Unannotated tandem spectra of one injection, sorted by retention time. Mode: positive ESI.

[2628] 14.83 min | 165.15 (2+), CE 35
59.00;4589 60.04;6996 61.02;2663 226.26;1201 227.23;7465 254.47;3056 255.26;9999 256.25;1310 269.26;3918 270.21;1947

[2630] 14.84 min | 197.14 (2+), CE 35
58.99;2411 60.05;2683 107.04;9579 129.15;1736 227.26;3606 235.26;1916 303.26;2844 304.27;3984 305.29;9999 333.29;4287

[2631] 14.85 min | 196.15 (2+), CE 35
59.02;2236 60.00;2333 107.03;9999 225.22;2778 226.18;3559 302.20;2231 303.32;7997 304.23;7397 331.38;3386 332.24;4404

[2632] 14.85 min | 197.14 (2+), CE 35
59.08;2151 60.11;1405 61.09;1097 107.10;6386 129.06;2539 227.14;4011 305.22;9999 306.30;1697 333.23;3427 334.23;1538

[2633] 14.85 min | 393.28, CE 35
262.39;1398 263.19;5873 304.47;273 305.29;1219 331.67;239 332.44;2157 333.22;9999

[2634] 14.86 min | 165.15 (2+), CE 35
59.02;4270 60.02;6913 61.09;2346 226.18;978 227.21;7548 254.18;1797 255.23;9999 256.23;1437 269.25;2998 270.24;1831

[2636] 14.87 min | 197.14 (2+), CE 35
59.08;2356 60.06;3466 107.03;9999 129.16;1655 227.22;4653 303.29;3176 304.36;3984 305.22;9599 306.28;1968 333.38;4448

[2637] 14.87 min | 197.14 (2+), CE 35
59.07;1880 60.06;1632 61.03;1800 107.05;6244 129.12;2015 227.14;4553 235.18;1183 305.19;9999 306.21;1697 333.30;4848

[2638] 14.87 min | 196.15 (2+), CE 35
59.08;3071 60.02;2729 107.02;9999 225.18;2690 226.28;5219 302.21;2622 303.34;8832 304.24;7504 331.32;3679 332.30;4738

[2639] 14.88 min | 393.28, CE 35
262.35;1180 263.19;6186 305.24;1383 332.39;2114 333.25;9999

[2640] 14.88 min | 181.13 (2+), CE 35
60.11;453 73.00;4145 157.06;4065 157.72;354 172.09;956 273.23;1063 288.24;1534 289.27;9999 290.34;1003 301.26;611

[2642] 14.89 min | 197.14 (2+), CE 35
59.01;2398 107.05;8754 129.15;3269 226.24;2295 227.16;5312 303.26;2481 304.24;3523 305.22;9999 332.43;2568 333.24;3508

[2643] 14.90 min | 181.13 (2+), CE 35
59.01;485 59.97;484 73.11;4387 157.16;4616 172.13;659 273.27;963 288.33;1754 289.27;9999 290.34;1011 301.25;565

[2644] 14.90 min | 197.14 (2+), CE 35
58.99;1627 60.08;1322 61.09;1715 107.04;5092 129.13;1986 227.13;4062 305.23;9999 306.33;2381 319.22;1077 333.31;5873

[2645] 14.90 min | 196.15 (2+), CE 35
59.01;2676 60.03;2477 107.01;9999 225.23;4033 226.22;3786 302.22;2517 303.24;6977 304.20;9306 331.32;3708 332.32;4284

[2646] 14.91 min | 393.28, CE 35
262.32;1182 263.22;6303 304.45;276 305.27;1169 332.43;2379 333.30;9999

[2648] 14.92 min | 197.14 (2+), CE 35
59.04;2390 60.05;2524 107.14;9999 129.10;1931 227.19;4089 303.34;2462 304.23;3784 305.27;9149 306.40;2396 333.31;4094

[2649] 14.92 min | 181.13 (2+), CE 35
60.01;482 73.06;4025 157.09;4558 157.74;446 172.14;1086 273.20;948 288.34;1792 289.27;9999 290.33;1110 301.20;619

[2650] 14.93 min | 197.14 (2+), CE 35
59.00;1804 60.04;1393 61.13;1202 107.00;5810 129.08;2108 227.16;4780 305.22;9999 306.22;1977 333.23;4035 334.21;1625

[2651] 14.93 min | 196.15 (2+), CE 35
58.98;2663 60.03;2450 107.05;9999 225.24;3689 226.22;3969 302.38;2727 303.26;6547 304.22;8124 331.27;3313 332.25;4733

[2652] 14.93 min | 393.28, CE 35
262.39;867 263.21;5556 304.48;205 305.28;1207 332.40;1269 333.26;9999

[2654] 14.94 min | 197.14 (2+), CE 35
59.06;2580 60.05;2325 107.02;9999 129.09;2336 227.18;4892 303.26;2578 304.25;3401 305.23;9560 306.30;1980 333.32;3772

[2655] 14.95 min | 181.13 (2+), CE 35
60.03;505 73.05;3908 151.22;730 157.06;4377 172.17;1153 273.28;1011 288.16;1846 289.27;9999 290.32;1066 301.20;609

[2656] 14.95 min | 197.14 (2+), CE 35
58.97;1589 60.06;1466 61.08;1220 107.02;5395 129.13;2272 227.13;4978 235.26;1255 305.21;9999 306.24;2035 333.25;4216

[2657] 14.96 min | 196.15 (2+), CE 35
59.04;2632 60.09;2507 107.06;9999 225.19;3576 226.22;3571 302.26;2668 303.24;7470 304.17;9062 331.30;4155 332.30;3916

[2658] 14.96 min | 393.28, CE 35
262.36;1343 263.25;6357 304.28;254 305.33;1194 332.50;2505 333.28;9999

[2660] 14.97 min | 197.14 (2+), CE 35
59.07;2363 60.06;2315 61.02;2319 107.06;9999 227.25;5590 303.31;2912 304.40;4897 305.25;8378 306.22;2512 333.32;5278

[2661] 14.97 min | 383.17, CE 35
220.42;1043 221.10;9999

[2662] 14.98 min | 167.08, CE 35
121.05;9999 148.96;348

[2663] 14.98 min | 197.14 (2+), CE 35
59.02;1499 60.01;1454 61.10;1308 106.99;6074 129.04;2003 227.19;4995 305.15;9999 306.27;1850 333.23;4506 334.23;1171

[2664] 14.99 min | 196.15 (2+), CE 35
59.02;2517 59.98;2732 107.09;9999 225.26;4282 226.23;3020 302.25;2966 303.23;7646 304.23;8793 331.30;3154 332.24;4531

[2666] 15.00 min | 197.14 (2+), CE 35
59.01;2688 60.01;2320 107.10;9999 129.14;2242 227.26;4968 303.24;3091 304.23;3845 305.27;9555 306.25;1749 333.20;4087

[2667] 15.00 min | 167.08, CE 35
121.08;9999 149.02;338

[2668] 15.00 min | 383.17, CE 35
221.10;9999

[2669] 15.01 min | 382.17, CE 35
206.16;329 220.11;9999

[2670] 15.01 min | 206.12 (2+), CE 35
173.97;9999 176.09;2230 351.21;427

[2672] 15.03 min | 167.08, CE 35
120.11;2754 121.09;9999 122.05;746 149.03;641

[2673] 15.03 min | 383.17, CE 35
221.08;9999

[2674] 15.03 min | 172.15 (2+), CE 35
59.03;2575 60.02;3464 61.04;1654 142.14;786 241.22;1102 254.18;1642 255.24;9999 256.35;851 282.46;654 283.23;2759

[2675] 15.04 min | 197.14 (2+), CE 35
58.98;2252 60.07;2195 107.00;7831 129.19;2081 227.18;4499 304.19;2729 305.22;9999 306.35;1556 332.39;1598 333.30;4719

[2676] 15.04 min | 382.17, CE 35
220.15;9999 364.19;321

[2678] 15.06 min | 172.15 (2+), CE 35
59.01;3774 60.06;4609 61.03;2246 142.16;1378 241.27;1249 253.30;2422 254.47;3647 255.21;9999 256.33;1743 283.24;3300

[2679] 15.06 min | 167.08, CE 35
121.09;9999 149.01;488

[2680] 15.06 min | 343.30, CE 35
213.21;5175 255.28;807 283.18;9999

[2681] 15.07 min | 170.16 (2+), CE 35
57.98;2027 59.05;3059 60.06;1722 140.69;1236 238.19;1010 252.24;9999 253.32;1767 266.22;964 280.28;3154 281.32;880

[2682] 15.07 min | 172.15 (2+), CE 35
58.99;2376 60.03;3523 61.05;2109 142.17;1071 241.26;875 255.23;9999 256.30;1523 269.31;560 283.26;3105 284.37;865

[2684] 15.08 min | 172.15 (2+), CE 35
59.02;3376 60.03;4650 61.09;2187 241.29;1191 253.24;1642 254.22;2007 255.23;9999 256.27;1761 282.57;1929 283.30;2485

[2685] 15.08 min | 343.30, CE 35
212.42;248 213.24;4921 255.28;759 283.20;9999

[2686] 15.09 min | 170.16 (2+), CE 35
58.05;2152 59.00;2905 60.02;1893 140.61;1167 238.21;1084 252.20;9999 253.31;2037 266.35;806 280.26;3027 281.21;793

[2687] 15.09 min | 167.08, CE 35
121.04;9999 149.10;426

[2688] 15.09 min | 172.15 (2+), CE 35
58.98;2231 60.02;3269 61.06;1756 142.11;1108 241.20;1088 255.21;9999 256.29;1465 269.26;636 283.29;3515 284.30;651

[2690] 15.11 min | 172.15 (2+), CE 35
58.98;3308 60.04;4953 61.07;2241 142.26;1282 241.33;1390 253.28;2025 254.31;2856 255.23;9999 256.24;1881 283.31;3303

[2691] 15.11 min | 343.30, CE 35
213.14;4751 255.37;750 283.20;9999

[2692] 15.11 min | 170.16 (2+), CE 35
58.06;2075 59.00;2595 60.08;2092 140.66;856 238.22;903 252.25;9999 253.30;1844 266.22;845 280.27;3073 281.26;793

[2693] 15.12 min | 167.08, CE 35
121.08;9999 149.06;561

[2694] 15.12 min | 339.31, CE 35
210.18;4658 252.26;749 280.24;9999

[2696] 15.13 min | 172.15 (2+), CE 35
59.02;3076 60.02;4035 61.05;2213 142.08;1429 241.31;1086 253.26;1847 254.26;1969 255.22;9999 256.27;1754 283.21;2888

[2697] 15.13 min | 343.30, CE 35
213.15;4902 255.26;803 283.18;9999

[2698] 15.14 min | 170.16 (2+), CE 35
58.02;2539 59.01;3366 60.11;1990 140.77;1651 238.30;1150 252.19;9999 253.32;2079 266.24;801 280.28;3032 281.27;606

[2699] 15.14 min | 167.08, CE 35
121.04;9999 149.05;481

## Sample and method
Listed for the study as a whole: Physcomitrium patens, blank sample
Instrument: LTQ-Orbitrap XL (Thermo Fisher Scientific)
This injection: treatment: 15N treatment; organism: Physcomitrium patens; tissue: gametophore; strain: Gransden
Dataset: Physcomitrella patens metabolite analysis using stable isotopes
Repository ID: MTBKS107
